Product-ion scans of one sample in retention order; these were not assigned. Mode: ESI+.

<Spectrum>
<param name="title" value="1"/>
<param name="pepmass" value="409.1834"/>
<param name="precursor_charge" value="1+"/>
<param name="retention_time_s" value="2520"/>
<Mz>57.071 59.991 89.043 116.053 128.144 172.116 202.069 203.076 204.089 205.070</Mz>
<rel>47 20 7 100 4 67 4 13 23 6</rel>
</Spectrum>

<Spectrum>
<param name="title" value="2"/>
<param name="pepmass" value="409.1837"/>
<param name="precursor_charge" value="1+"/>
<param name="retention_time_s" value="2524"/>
<Mz>55.055 57.071 59.991 89.043 116.053 128.144 130.159 172.116 202.069 203.077 204.089 205.072 206.076</Mz>
<rel>5 54 25 9 100 3 4 61 3 17 23 6 3</rel>
</Spectrum>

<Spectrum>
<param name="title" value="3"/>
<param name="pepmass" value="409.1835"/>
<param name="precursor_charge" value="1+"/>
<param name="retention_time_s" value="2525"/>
<Mz>55.055 57.071 59.991 89.043 116.053 130.068 172.116 202.069 203.077 204.089 205.072 206.075</Mz>
<rel>2 48 18 4 100 2 67 5 15 21 7 2</rel>
</Spectrum>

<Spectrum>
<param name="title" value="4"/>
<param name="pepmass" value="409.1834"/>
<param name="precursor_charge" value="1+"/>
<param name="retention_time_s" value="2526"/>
<Mz>55.055 57.071 59.991 89.043 116.053 117.057 128.144 172.116 202.069 203.077 204.089 205.071 206.076</Mz>
<rel>4 49 22 7 100 3 4 58 4 14 22 5 3</rel>
</Spectrum>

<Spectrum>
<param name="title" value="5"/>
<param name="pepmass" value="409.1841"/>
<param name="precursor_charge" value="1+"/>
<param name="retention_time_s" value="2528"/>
<Mz>55.055 57.071 59.991 89.043 116.053 128.144 130.160 172.116 202.069 203.077 204.089 205.071 206.076</Mz>
<rel>5 52 21 6 100 4 4 55 3 14 18 7 2</rel>
</Spectrum>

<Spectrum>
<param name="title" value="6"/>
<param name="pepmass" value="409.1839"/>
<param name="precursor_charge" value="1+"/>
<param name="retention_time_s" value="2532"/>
<Mz>57.071 59.991 89.043 116.053 128.143 172.116 173.119 202.069 203.077 204.089 205.071</Mz>
<rel>49 17 3 100 2 63 3 2 18 26 4</rel>
</Spectrum>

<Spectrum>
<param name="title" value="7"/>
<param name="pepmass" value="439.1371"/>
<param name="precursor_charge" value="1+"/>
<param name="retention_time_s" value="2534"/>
<Mz>171.104 172.116 189.991 190.994 219.017 220.026 234.041 235.049 236.052</Mz>
<rel>3 4 57 3 3 10 23 100 7</rel>
</Spectrum>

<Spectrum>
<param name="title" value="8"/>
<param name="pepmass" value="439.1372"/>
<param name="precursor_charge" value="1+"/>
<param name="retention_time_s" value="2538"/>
<Mz>171.104 172.116 189.991 190.995 202.069 205.002 219.018 220.026 234.041 235.049 236.052</Mz>
<rel>3 4 59 3 2 2 4 11 24 100 7</rel>
</Spectrum>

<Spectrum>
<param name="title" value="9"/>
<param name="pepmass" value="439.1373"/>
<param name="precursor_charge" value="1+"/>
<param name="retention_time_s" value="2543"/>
<Mz>171.105 172.116 189.991 190.994 202.069 219.017 220.025 234.041 235.049 236.052</Mz>
<rel>3 3 54 3 2 3 10 21 100 6</rel>
</Spectrum>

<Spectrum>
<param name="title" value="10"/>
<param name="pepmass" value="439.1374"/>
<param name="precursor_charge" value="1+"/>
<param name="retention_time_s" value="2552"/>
<Mz>171.105 172.116 189.991 190.994 202.069 219.017 220.026 234.041 235.049 236.052</Mz>
<rel>3 3 57 3 2 3 10 21 100 6</rel>
</Spectrum>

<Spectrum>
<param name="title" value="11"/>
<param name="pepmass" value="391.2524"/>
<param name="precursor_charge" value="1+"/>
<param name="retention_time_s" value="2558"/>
<Mz>149.024 197.012 198.992 213.007 214.986 229.002 230.002 232.997 247.013 253.075 267.090 269.070 283.086 285.065</Mz>
<rel>10 18 12 30 36 100 8 12 17 16 10 14 6 14</rel>
</Spectrum>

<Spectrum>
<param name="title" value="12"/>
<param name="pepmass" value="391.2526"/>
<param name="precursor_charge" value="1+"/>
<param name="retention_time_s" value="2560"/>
<Mz>149.024 197.012 198.992 213.007 214.986 229.002 230.002 232.997 247.013 253.075 267.091 269.070 283.085 285.065</Mz>
<rel>16 18 11 33 36 100 9 15 24 20 10 17 7 15</rel>
</Spectrum>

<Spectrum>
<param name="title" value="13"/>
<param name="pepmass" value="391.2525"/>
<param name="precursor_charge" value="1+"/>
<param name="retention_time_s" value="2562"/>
<Mz>149.024 197.012 198.992 213.007 214.987 229.002 230.003 232.997 247.013 253.075 267.091 269.070 283.085 285.065</Mz>
<rel>12 18 12 33 34 100 7 13 19 16 10 13 7 14</rel>
</Spectrum>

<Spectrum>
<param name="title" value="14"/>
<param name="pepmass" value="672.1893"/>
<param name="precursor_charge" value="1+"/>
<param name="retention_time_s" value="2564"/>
<Mz>57.071 59.991 116.053 172.116 173.120 202.069 203.072 222.059 236.060 237.064 359.081 360.084 370.151 468.109</Mz>
<rel>12 7 44 97 4 100 6 14 49 2 35 4 5 4</rel>
</Spectrum>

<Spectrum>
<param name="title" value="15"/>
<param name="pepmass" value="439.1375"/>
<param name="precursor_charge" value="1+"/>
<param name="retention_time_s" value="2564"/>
<Mz>116.054 171.105 172.118 189.991 190.994 202.069 205.002 219.018 220.025 234.041 235.049 236.051</Mz>
<rel>3 6 3 55 3 3 2 4 10 21 100 7</rel>
</Spectrum>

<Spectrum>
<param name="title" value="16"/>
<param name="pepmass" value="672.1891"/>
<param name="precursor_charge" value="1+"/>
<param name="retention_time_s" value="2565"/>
<Mz>57.071 59.991 116.053 172.116 173.120 202.069 203.073 222.059 236.060 237.063 359.081 360.085 370.150 388.106</Mz>
<rel>12 6 41 100 4 100 5 14 47 2 34 4 5 3</rel>
</Spectrum>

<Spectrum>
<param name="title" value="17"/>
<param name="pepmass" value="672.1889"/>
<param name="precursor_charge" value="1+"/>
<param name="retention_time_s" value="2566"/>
<Mz>57.071 59.991 116.053 172.116 173.119 202.069 203.072 222.059 236.060 359.080 360.085 370.151 388.106 468.107</Mz>
<rel>11 7 44 96 5 100 6 15 49 33 5 6 3 3</rel>
</Spectrum>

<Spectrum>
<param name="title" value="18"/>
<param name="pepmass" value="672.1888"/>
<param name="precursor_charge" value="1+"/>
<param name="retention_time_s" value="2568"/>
<Mz>57.071 59.991 116.053 172.116 173.119 202.069 203.072 222.059 236.060 237.061 359.080 370.150</Mz>
<rel>14 8 37 100 4 98 5 15 50 2 31 6</rel>
</Spectrum>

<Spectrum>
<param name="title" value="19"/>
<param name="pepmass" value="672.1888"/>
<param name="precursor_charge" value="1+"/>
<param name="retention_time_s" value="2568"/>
<Mz>57.071 59.991 116.053 172.116 173.119 202.069 203.072 222.059 236.060 237.063 359.081 360.084 370.151 388.106</Mz>
<rel>14 7 43 97 4 100 5 17 44 3 29 3 5 3</rel>
</Spectrum>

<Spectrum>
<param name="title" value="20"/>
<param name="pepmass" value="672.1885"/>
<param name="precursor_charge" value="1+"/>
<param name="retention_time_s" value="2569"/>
<Mz>57.071 59.991 116.053 172.116 173.119 202.069 203.072 222.059 236.060 359.080 360.084 370.149 387.099 388.107</Mz>
<rel>13 7 46 100 5 96 5 14 43 32 3 6 3 3</rel>
</Spectrum>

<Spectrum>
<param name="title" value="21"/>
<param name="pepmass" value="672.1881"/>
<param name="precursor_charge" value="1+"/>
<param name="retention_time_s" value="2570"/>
<Mz>57.071 59.991 116.053 172.116 173.119 202.069 203.073 222.059 236.060 359.081 360.083 370.151</Mz>
<rel>12 7 43 88 5 100 6 13 42 28 4 5</rel>
</Spectrum>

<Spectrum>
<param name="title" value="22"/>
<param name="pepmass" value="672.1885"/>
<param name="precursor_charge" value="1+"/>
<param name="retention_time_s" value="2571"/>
<Mz>57.071 59.991 116.053 172.116 173.119 202.069 203.072 222.059 236.060 359.081 360.084 370.150 388.107 468.109</Mz>
<rel>12 8 38 95 5 100 4 14 51 31 3 4 3 3</rel>
</Spectrum>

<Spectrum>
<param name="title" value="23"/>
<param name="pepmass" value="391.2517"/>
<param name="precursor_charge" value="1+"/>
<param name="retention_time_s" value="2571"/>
<Mz>197.012 198.991 213.007 214.986 229.002 230.002 230.982 232.997 247.013 253.075 267.091 269.070 283.085 285.065</Mz>
<rel>19 13 31 38 100 8 7 11 16 18 9 16 8 13</rel>
</Spectrum>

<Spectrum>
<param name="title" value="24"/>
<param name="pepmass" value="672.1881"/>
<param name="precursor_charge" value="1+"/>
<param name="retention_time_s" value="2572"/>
<Mz>57.071 59.991 116.053 172.116 173.119 202.069 203.072 222.059 236.060 359.080 370.152 388.108</Mz>
<rel>11 6 42 100 3 97 5 17 50 27 4 3</rel>
</Spectrum>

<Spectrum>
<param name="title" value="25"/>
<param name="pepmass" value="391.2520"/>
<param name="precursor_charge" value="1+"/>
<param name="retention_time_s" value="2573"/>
<Mz>197.012 198.992 210.991 213.007 214.986 229.002 230.002 230.982 232.997 247.013 253.075 267.090 269.070 285.064</Mz>
<rel>17 12 9 29 40 100 8 8 7 10 17 8 15 12</rel>
</Spectrum>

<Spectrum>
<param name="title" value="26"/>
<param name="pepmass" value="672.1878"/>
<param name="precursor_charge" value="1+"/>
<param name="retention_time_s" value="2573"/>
<Mz>57.071 59.991 116.053 172.116 173.119 202.069 203.072 222.059 236.060 358.073 359.081 360.082 370.151 387.100</Mz>
<rel>11 7 39 99 4 100 6 16 47 2 34 4 4 2</rel>
</Spectrum>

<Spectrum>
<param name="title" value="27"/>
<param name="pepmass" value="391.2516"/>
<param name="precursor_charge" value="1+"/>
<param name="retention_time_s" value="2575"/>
<Mz>197.012 198.992 210.991 213.007 214.986 229.002 230.002 230.981 247.013 253.075 267.091 269.070 283.085 285.065</Mz>
<rel>19 11 9 30 42 100 7 8 9 18 9 13 6 13</rel>
</Spectrum>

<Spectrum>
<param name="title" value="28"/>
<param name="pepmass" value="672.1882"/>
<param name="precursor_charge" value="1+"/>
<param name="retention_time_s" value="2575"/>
<Mz>57.071 59.991 116.053 172.116 173.119 202.069 203.073 222.059 236.060 359.080 360.083 370.152 387.099 468.107</Mz>
<rel>11 7 43 100 5 96 5 14 50 32 3 5 3 3</rel>
</Spectrum>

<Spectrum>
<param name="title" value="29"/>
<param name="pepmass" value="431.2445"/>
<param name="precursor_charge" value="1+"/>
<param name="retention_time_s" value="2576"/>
<Mz>166.087 197.011 198.992 213.007 214.987 229.002 230.982 253.075 267.091 269.069 283.085 285.065 391.253 431.245</Mz>
<rel>17 21 7 30 26 100 6 28 21 19 8 18 18 33</rel>
</Spectrum>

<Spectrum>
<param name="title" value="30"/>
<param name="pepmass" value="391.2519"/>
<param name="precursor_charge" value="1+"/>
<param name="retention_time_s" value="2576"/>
<Mz>194.996 197.012 198.992 210.991 213.007 214.986 229.002 230.002 230.982 247.013 253.075 267.091 269.070 285.064</Mz>
<rel>6 18 12 11 27 42 100 7 8 6 15 7 12 11</rel>
</Spectrum>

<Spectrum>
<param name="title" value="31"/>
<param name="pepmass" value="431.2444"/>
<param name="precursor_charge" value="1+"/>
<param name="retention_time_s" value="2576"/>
<Mz>148.076 166.086 197.012 213.007 214.986 229.002 247.013 253.074 267.090 269.069 283.085 285.065 391.252 431.244</Mz>
<rel>19 29 20 26 28 100 10 27 30 33 23 23 22 69</rel>
</Spectrum>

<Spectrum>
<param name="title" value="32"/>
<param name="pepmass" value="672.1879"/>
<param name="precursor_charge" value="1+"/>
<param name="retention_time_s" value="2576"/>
<Mz>57.071 59.991 116.053 172.116 173.119 202.069 203.072 222.059 236.060 358.073 359.081 360.084 370.151 468.110</Mz>
<rel>12 7 43 94 3 100 4 14 47 3 30 3 6 3</rel>
</Spectrum>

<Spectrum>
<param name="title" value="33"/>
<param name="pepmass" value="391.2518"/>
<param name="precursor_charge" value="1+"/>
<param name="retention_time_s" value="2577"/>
<Mz>197.012 198.991 210.991 213.007 214.986 229.002 230.002 230.981 247.012 253.075 267.091 269.070 283.085 285.065</Mz>
<rel>19 13 12 31 44 100 9 9 7 19 7 14 5 13</rel>
</Spectrum>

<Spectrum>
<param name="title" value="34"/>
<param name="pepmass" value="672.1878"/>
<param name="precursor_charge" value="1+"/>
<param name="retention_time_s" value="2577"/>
<Mz>57.071 59.991 116.053 172.116 173.120 202.069 203.072 222.059 236.060 358.073 359.081 360.083 370.150 388.107</Mz>
<rel>12 7 44 98 5 100 5 15 52 3 32 3 5 3</rel>
</Spectrum>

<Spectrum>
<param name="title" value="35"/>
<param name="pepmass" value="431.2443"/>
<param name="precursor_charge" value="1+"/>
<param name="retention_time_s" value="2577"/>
<Mz>135.081 148.076 166.086 197.012 213.007 214.986 229.002 247.012 253.075 267.090 269.069 285.064 391.251 431.246</Mz>
<rel>10 9 30 20 33 25 100 9 9 24 23 12 23 85</rel>
</Spectrum>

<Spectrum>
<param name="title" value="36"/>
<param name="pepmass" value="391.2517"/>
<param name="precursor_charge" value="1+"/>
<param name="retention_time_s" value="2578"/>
<Mz>197.012 198.992 210.991 213.007 214.986 229.002 230.002 230.982 247.013 253.075 267.091 269.070 283.086 285.065</Mz>
<rel>19 11 9 33 37 100 8 8 8 20 9 15 8 14</rel>
</Spectrum>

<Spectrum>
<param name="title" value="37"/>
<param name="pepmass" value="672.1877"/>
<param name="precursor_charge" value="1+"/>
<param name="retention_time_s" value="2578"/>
<Mz>57.071 59.991 116.053 172.116 173.119 202.069 203.072 222.059 236.060 359.081 360.084 370.151 387.100 468.107</Mz>
<rel>12 7 47 100 4 99 5 15 52 32 3 6 2 2</rel>
</Spectrum>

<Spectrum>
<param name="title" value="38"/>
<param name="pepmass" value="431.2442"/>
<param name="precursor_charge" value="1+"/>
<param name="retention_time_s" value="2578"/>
<Mz>148.076 166.086 197.012 213.007 214.987 229.002 247.013 253.074 267.090 269.070 283.084 285.064 391.252 431.245</Mz>
<rel>6 14 15 32 23 100 7 15 17 20 14 14 20 55</rel>
</Spectrum>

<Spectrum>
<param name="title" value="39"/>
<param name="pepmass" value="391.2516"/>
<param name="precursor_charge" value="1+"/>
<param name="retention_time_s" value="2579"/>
<Mz>197.012 198.992 210.992 213.007 214.986 229.002 230.002 230.982 247.013 253.075 267.091 269.070 283.086 285.065</Mz>
<rel>19 12 8 30 40 100 8 8 7 19 10 13 7 13</rel>
</Spectrum>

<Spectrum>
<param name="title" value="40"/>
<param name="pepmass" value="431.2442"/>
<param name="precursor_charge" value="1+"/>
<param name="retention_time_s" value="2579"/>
<Mz>135.081 166.087 197.012 213.007 214.987 229.002 247.012 253.075 267.089 269.070 283.085 285.064 391.254 431.245</Mz>
<rel>12 25 24 30 25 100 15 25 22 23 15 19 23 81</rel>
</Spectrum>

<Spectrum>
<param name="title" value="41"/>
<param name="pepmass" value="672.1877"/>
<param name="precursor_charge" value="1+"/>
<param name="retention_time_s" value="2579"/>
<Mz>57.071 59.991 116.053 172.116 173.119 202.069 203.072 222.059 236.060 359.081 360.085 370.151 388.109 468.109</Mz>
<rel>11 6 40 100 3 99 4 14 50 32 3 6 3 3</rel>
</Spectrum>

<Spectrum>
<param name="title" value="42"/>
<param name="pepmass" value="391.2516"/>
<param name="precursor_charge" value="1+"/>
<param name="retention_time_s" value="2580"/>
<Mz>197.012 198.992 210.991 213.007 214.986 229.002 230.002 230.982 247.013 253.075 267.091 269.070 283.085 285.065</Mz>
<rel>19 10 12 29 42 100 8 8 7 18 9 14 7 12</rel>
</Spectrum>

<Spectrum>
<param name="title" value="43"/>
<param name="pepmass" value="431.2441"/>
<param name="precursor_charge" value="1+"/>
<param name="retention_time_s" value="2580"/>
<Mz>166.087 197.012 210.992 213.007 214.986 229.002 247.012 253.075 267.090 269.069 283.084 285.064 391.251 431.245</Mz>
<rel>11 17 11 24 28 100 12 26 18 23 11 17 20 52</rel>
</Spectrum>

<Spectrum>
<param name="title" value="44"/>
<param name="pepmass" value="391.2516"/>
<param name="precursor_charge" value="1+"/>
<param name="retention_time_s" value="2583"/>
<Mz>194.996 197.012 198.992 210.991 213.007 214.986 229.002 230.003 230.981 253.075 267.091 269.070 283.085 285.065</Mz>
<rel>6 20 11 12 31 45 100 9 9 18 9 14 7 12</rel>
</Spectrum>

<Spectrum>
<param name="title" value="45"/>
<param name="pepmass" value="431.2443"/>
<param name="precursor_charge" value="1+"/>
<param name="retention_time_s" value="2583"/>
<Mz>105.011 197.012 213.007 214.986 229.002 247.013 253.074 267.090 269.069 283.085 285.065 391.254 408.140 431.245</Mz>
<rel>5 21 36 45 100 8 29 20 12 9 11 20 6 64</rel>
</Spectrum>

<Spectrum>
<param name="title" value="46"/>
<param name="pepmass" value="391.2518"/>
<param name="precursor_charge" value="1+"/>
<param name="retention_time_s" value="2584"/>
<Mz>197.012 198.992 210.991 213.007 214.007 214.986 215.986 229.002 230.002 230.981 253.075 267.091 269.069 285.064</Mz>
<rel>19 11 10 30 10 45 12 100 31 8 18 8 12 11</rel>
</Spectrum>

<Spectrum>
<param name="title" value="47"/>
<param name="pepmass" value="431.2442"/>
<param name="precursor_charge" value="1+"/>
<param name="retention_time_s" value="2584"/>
<Mz>197.012 198.991 213.006 214.987 229.002 230.980 247.014 253.075 267.091 269.070 283.086 285.065 391.252 431.244</Mz>
<rel>20 7 31 34 100 9 6 33 33 22 16 20 29 53</rel>
</Spectrum>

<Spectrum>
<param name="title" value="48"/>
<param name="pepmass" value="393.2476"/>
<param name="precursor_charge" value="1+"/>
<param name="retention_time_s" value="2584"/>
<Mz>198.013 199.010 200.988 213.007 214.007 214.988 215.003 215.987 216.983 229.002 230.002 231.000 255.072 287.063</Mz>
<rel>13 17 12 13 19 25 29 33 44 54 69 100 18 12</rel>
</Spectrum>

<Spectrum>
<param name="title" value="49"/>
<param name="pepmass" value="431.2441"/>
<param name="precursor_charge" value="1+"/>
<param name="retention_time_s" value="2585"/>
<Mz>169.903 197.012 210.994 213.007 214.986 215.150 226.009 229.002 253.075 269.069 283.086 349.729 431.245</Mz>
<rel>5 13 7 23 28 5 6 100 24 9 10 6 66</rel>
</Spectrum>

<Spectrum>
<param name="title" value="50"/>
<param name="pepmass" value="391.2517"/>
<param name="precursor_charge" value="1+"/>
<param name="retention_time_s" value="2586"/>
<Mz>197.012 198.992 210.992 213.007 214.007 214.986 215.986 229.002 230.002 230.981 231.000 253.075 269.070 285.064</Mz>
<rel>19 12 12 30 9 45 12 100 34 8 7 15 10 9</rel>
</Spectrum>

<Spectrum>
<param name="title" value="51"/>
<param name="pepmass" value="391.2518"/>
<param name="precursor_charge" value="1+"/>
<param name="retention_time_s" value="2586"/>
<Mz>197.012 198.992 210.991 213.007 214.986 229.002 230.002 230.982 247.013 253.075 267.091 269.070 283.085 285.065</Mz>
<rel>20 13 12 29 40 100 8 9 6 18 10 16 7 13</rel>
</Spectrum>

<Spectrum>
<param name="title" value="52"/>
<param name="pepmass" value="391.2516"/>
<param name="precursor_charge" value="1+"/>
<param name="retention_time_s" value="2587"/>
<Mz>194.997 197.012 198.992 210.991 213.007 214.986 229.002 230.002 230.982 253.075 267.091 269.070 283.086 285.065</Mz>
<rel>7 20 11 13 31 41 100 8 8 19 9 13 6 14</rel>
</Spectrum>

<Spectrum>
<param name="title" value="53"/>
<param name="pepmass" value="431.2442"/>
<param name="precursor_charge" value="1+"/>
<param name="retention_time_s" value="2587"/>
<Mz>166.087 197.012 198.992 210.990 213.007 214.986 229.002 253.074 267.091 269.069 283.085 285.064 391.253 431.245</Mz>
<rel>5 18 6 5 28 24 100 25 24 23 8 17 29 93</rel>
</Spectrum>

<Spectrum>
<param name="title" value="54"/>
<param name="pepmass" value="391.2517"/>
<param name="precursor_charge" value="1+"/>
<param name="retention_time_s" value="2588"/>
<Mz>194.997 196.976 197.012 198.992 210.991 213.007 214.986 229.002 230.002 230.982 253.075 267.091 269.070 285.065</Mz>
<rel>8 7 21 12 15 30 42 100 9 8 20 10 14 13</rel>
</Spectrum>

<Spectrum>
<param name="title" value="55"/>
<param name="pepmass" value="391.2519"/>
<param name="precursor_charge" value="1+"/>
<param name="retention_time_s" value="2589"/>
<Mz>197.012 198.992 210.992 213.007 214.007 214.986 215.986 229.002 230.002 231.000 253.075 254.075 269.070 285.064</Mz>
<rel>18 12 9 30 9 40 12 100 28 8 16 8 10 12</rel>
</Spectrum>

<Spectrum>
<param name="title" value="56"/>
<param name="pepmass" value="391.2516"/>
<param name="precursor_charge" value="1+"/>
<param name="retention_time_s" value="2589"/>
<Mz>196.975 197.012 198.992 210.991 213.007 214.986 229.002 230.002 230.982 247.012 253.075 267.090 269.070 285.065</Mz>
<rel>5 18 12 9 27 38 100 7 9 6 18 9 11 13</rel>
</Spectrum>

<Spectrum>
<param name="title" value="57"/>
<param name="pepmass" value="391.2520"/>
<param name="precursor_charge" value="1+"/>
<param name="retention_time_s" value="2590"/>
<Mz>197.012 198.991 210.992 213.007 214.007 214.986 215.986 229.002 230.002 230.981 247.013 253.075 269.070 285.065</Mz>
<rel>19 14 8 26 9 44 12 100 30 7 7 15 11 9</rel>
</Spectrum>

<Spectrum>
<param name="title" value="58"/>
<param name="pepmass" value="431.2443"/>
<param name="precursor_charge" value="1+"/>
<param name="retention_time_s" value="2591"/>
<Mz>77.961 183.028 197.013 213.007 214.986 229.002 247.013 253.074 267.090 269.070 283.087 285.067 391.252 431.244</Mz>
<rel>6 6 26 36 31 100 9 30 22 10 12 20 23 55</rel>
</Spectrum>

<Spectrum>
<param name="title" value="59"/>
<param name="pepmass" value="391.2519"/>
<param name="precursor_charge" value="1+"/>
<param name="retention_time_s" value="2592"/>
<Mz>194.997 197.012 198.991 210.991 213.007 214.986 229.002 230.002 230.982 253.075 267.090 269.070 283.085 285.065</Mz>
<rel>6 20 12 11 28 44 100 8 10 18 8 15 6 14</rel>
</Spectrum>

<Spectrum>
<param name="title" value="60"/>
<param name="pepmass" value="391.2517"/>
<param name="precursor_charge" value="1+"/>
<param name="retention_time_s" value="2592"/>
<Mz>194.997 196.976 197.012 198.992 210.991 213.007 214.986 229.002 230.002 230.981 253.075 267.091 269.070 285.065</Mz>
<rel>7 7 21 12 15 32 42 100 10 10 18 9 14 13</rel>
</Spectrum>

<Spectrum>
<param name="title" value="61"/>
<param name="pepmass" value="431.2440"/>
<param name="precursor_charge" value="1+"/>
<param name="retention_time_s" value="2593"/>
<Mz>197.012 198.992 210.990 213.007 214.986 229.002 247.012 253.075 267.091 269.069 283.086 285.065 391.253 431.245</Mz>
<rel>21 6 11 32 36 100 13 31 18 16 7 20 23 36</rel>
</Spectrum>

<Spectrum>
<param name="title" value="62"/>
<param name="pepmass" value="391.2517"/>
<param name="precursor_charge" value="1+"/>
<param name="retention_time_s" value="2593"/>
<Mz>194.997 197.012 198.992 210.991 213.007 214.986 229.002 230.002 230.982 247.013 253.075 267.091 269.070 285.065</Mz>
<rel>6 17 12 11 29 40 100 8 9 6 18 10 13 12</rel>
</Spectrum>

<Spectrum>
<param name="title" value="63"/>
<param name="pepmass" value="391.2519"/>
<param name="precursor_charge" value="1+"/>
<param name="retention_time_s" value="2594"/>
<Mz>194.997 196.976 197.012 198.992 210.991 213.007 214.986 229.002 230.002 230.982 253.075 267.090 269.070 285.065</Mz>
<rel>6 7 18 12 12 30 45 100 9 9 16 9 15 12</rel>
</Spectrum>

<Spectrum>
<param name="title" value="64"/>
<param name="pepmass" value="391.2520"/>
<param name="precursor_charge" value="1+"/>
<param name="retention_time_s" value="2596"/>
<Mz>197.012 198.992 210.991 213.007 214.986 229.002 230.002 230.982 247.012 253.075 267.091 269.070 283.085 285.065</Mz>
<rel>17 13 10 30 36 100 8 9 7 18 10 13 7 14</rel>
</Spectrum>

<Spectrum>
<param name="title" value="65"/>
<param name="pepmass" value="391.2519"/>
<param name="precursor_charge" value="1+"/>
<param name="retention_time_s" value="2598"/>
<Mz>197.012 198.992 210.991 213.007 214.986 229.002 230.002 230.982 247.013 253.075 267.091 269.070 283.085 285.065</Mz>
<rel>21 11 10 33 40 100 8 8 7 22 11 16 8 14</rel>
</Spectrum>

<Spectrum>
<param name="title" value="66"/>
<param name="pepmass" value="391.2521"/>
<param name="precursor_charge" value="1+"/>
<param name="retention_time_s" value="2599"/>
<Mz>194.996 196.976 197.012 198.992 210.991 213.007 214.986 229.002 230.003 230.981 253.075 267.091 269.070 285.065</Mz>
<rel>8 7 21 14 16 32 43 100 8 9 19 8 12 11</rel>
</Spectrum>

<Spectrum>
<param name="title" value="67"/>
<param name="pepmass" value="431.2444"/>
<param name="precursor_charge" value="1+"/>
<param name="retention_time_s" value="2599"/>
<Mz>197.012 198.991 210.992 213.007 214.987 229.002 230.982 247.013 253.075 267.091 269.070 285.064 391.253 431.245</Mz>
<rel>17 6 6 31 33 100 5 6 31 15 20 23 14 62</rel>
</Spectrum>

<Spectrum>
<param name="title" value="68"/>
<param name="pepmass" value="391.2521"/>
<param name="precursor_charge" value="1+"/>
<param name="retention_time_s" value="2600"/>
<Mz>149.024 194.997 196.976 197.012 198.992 210.992 213.007 214.986 229.002 230.003 230.982 253.075 269.070 285.065</Mz>
<rel>10 12 11 19 13 20 32 45 100 6 10 17 11 10</rel>
</Spectrum>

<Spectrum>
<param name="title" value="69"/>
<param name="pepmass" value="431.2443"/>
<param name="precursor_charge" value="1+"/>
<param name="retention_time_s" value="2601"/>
<Mz>63.076 153.870 197.011 200.084 213.007 214.987 229.002 253.075 267.091 269.069 285.065 391.252 431.245</Mz>
<rel>6 5 11 5 26 28 100 34 25 19 12 31 44</rel>
</Spectrum>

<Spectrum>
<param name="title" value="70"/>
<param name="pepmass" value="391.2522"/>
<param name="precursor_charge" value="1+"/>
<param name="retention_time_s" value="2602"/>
<Mz>149.024 194.996 196.976 197.012 198.992 210.992 213.007 214.986 229.002 230.002 230.981 253.075 269.070 285.065</Mz>
<rel>14 7 7 19 11 16 34 42 100 8 6 20 11 10</rel>
</Spectrum>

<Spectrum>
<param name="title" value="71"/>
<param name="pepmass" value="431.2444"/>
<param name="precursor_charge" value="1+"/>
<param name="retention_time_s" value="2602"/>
<Mz>63.076 197.012 213.006 214.987 229.002 232.996 247.013 253.074 269.070 283.084 285.065 391.254 409.133 431.245</Mz>
<rel>7 10 30 34 100 7 7 31 11 12 12 14 8 81</rel>
</Spectrum>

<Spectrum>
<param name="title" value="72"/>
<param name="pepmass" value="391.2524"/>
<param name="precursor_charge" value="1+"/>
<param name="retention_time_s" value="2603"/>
<Mz>149.024 197.012 198.992 210.992 213.007 214.986 229.002 230.002 230.982 253.075 267.090 269.070 283.086 285.065</Mz>
<rel>18 19 11 9 31 39 100 10 8 24 12 15 8 13</rel>
</Spectrum>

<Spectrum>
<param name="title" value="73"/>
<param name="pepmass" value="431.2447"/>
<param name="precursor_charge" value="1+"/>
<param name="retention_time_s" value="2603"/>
<Mz>94.089 197.012 213.007 214.986 229.002 230.981 253.074 267.091 269.069 283.085 285.064 323.151 391.251 431.246</Mz>
<rel>6 26 35 40 100 7 21 25 27 9 22 6 10 74</rel>
</Spectrum>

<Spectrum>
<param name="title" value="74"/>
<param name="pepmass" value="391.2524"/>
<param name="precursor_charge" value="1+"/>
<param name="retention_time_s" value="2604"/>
<Mz>149.024 194.996 196.976 197.012 198.992 210.991 213.007 214.986 229.002 230.981 253.075 267.091 269.070 285.065</Mz>
<rel>20 7 8 19 13 15 30 47 100 10 18 7 12 12</rel>
</Spectrum>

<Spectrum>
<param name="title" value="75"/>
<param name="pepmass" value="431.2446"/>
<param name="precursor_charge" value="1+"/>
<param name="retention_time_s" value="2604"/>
<Mz>197.012 198.992 210.992 213.007 214.986 229.002 247.012 253.075 267.090 269.070 283.085 285.065 391.253 431.244</Mz>
<rel>13 5 5 31 33 100 15 35 19 27 16 23 24 71</rel>
</Spectrum>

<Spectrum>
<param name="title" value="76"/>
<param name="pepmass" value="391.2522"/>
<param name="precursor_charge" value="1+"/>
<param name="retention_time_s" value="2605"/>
<Mz>149.024 197.012 198.992 210.991 213.007 214.986 229.002 230.002 230.981 253.075 267.090 269.070 283.085 285.065</Mz>
<rel>17 20 12 12 29 43 100 8 10 22 9 14 6 13</rel>
</Spectrum>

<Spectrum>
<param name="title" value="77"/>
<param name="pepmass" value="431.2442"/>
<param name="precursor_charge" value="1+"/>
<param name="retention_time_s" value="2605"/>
<Mz>197.012 198.991 213.007 214.987 229.002 232.997 247.012 253.075 267.090 269.070 283.085 285.064 391.253 431.245</Mz>
<rel>14 5 36 27 100 5 13 38 24 22 15 15 28 46</rel>
</Spectrum>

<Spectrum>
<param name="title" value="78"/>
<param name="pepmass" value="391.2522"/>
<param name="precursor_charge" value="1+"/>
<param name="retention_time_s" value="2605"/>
<Mz>149.024 196.976 197.012 198.992 210.991 213.007 214.986 229.002 230.002 230.982 253.075 267.091 269.070 285.065</Mz>
<rel>18 7 20 11 11 31 42 100 6 9 19 9 13 12</rel>
</Spectrum>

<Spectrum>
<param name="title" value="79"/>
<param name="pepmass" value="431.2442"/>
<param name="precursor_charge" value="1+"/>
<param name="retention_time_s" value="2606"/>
<Mz>197.012 198.991 210.991 213.008 214.986 229.002 247.014 253.075 267.090 269.069 283.086 285.064 391.252 431.245</Mz>
<rel>18 6 6 23 32 100 7 31 22 23 14 21 30 41</rel>
</Spectrum>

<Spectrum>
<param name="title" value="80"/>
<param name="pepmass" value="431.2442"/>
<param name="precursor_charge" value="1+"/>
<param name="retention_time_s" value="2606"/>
<Mz>151.118 197.012 210.990 213.007 214.986 229.002 247.013 253.076 267.090 269.070 283.084 285.065 391.253 431.245</Mz>
<rel>4 19 4 30 29 100 5 34 26 22 9 19 37 17</rel>
</Spectrum>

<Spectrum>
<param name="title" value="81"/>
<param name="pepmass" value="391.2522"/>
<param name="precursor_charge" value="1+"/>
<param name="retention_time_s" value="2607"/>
<Mz>149.024 197.012 198.992 210.991 213.007 214.986 229.002 230.002 230.981 253.075 267.091 269.070 285.065 391.252</Mz>
<rel>16 19 10 10 28 41 100 7 9 21 10 15 13 7</rel>
</Spectrum>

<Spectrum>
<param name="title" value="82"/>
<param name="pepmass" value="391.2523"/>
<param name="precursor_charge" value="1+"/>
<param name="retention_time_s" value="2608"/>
<Mz>149.024 197.012 198.992 210.991 213.007 214.007 214.986 215.986 229.002 230.002 230.980 253.075 269.069 285.064</Mz>
<rel>18 23 12 13 35 8 45 13 100 33 9 18 9 10</rel>
</Spectrum>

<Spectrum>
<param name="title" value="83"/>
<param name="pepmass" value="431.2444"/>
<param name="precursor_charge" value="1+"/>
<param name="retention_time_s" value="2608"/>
<Mz>194.997 197.011 210.991 213.007 214.986 229.003 247.013 253.074 267.091 269.070 283.085 285.065 391.251 431.245</Mz>
<rel>6 19 10 21 31 100 9 28 11 11 8 10 12 85</rel>
</Spectrum>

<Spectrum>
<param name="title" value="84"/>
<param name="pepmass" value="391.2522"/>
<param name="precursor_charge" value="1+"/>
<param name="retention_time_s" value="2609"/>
<Mz>149.024 197.012 198.992 210.991 213.007 214.986 229.002 230.003 230.982 247.013 253.075 267.091 269.070 285.065</Mz>
<rel>18 19 11 10 30 39 100 8 8 7 20 11 13 14</rel>
</Spectrum>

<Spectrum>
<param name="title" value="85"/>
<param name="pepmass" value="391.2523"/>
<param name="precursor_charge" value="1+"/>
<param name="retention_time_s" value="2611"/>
<Mz>149.024 196.976 197.012 198.992 210.991 213.007 214.986 229.002 230.002 230.981 253.075 267.091 269.069 285.065</Mz>
<rel>16 8 19 10 14 30 42 100 8 9 21 9 14 13</rel>
</Spectrum>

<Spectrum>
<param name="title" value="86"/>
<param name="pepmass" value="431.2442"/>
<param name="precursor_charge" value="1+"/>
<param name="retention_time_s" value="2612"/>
<Mz>197.012 198.991 210.992 213.006 214.987 229.002 247.014 253.074 267.090 269.070 283.086 285.064 391.252 431.245</Mz>
<rel>11 8 10 34 43 100 8 23 21 13 7 9 24 59</rel>
</Spectrum>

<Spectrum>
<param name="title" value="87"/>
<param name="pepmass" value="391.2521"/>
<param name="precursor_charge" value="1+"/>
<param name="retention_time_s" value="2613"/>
<Mz>149.024 197.012 198.992 210.991 213.007 214.986 229.002 230.002 230.982 247.012 253.075 267.090 269.070 285.065</Mz>
<rel>13 18 12 12 27 40 100 8 10 6 20 9 13 13</rel>
</Spectrum>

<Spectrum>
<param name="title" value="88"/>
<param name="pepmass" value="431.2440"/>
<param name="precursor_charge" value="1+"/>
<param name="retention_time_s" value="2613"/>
<Mz>194.996 197.012 198.992 210.992 213.007 214.986 229.002 253.075 267.091 269.071 283.085 285.065 391.251 431.247</Mz>
<rel>3 16 5 20 28 28 100 27 7 8 9 17 8 26</rel>
</Spectrum>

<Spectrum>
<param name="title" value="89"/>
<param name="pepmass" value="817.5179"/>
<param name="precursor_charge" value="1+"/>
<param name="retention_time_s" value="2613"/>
<Mz>197.012 210.991 213.007 214.987 229.002 247.013 253.075 267.090 269.069 283.085 285.065 323.154 391.252 392.255</Mz>
<rel>10 7 18 17 80 8 33 37 21 30 19 10 100 13</rel>
</Spectrum>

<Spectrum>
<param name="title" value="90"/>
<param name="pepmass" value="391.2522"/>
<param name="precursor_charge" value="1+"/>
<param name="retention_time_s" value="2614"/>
<Mz>149.024 196.976 197.012 198.992 210.991 213.007 214.987 229.002 230.002 230.981 253.075 267.090 269.070 285.065</Mz>
<rel>16 5 22 11 10 28 40 100 8 10 18 7 13 12</rel>
</Spectrum>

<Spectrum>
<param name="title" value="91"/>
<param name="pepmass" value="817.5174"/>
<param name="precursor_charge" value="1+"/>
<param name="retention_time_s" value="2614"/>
<Mz>197.012 210.992 213.008 214.987 229.002 247.013 253.075 267.090 269.070 283.085 285.065 323.152 391.253 392.254</Mz>
<rel>13 5 25 17 87 10 36 40 24 28 31 7 100 16</rel>
</Spectrum>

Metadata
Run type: blank
Method: hydroxyl derivatization
Project: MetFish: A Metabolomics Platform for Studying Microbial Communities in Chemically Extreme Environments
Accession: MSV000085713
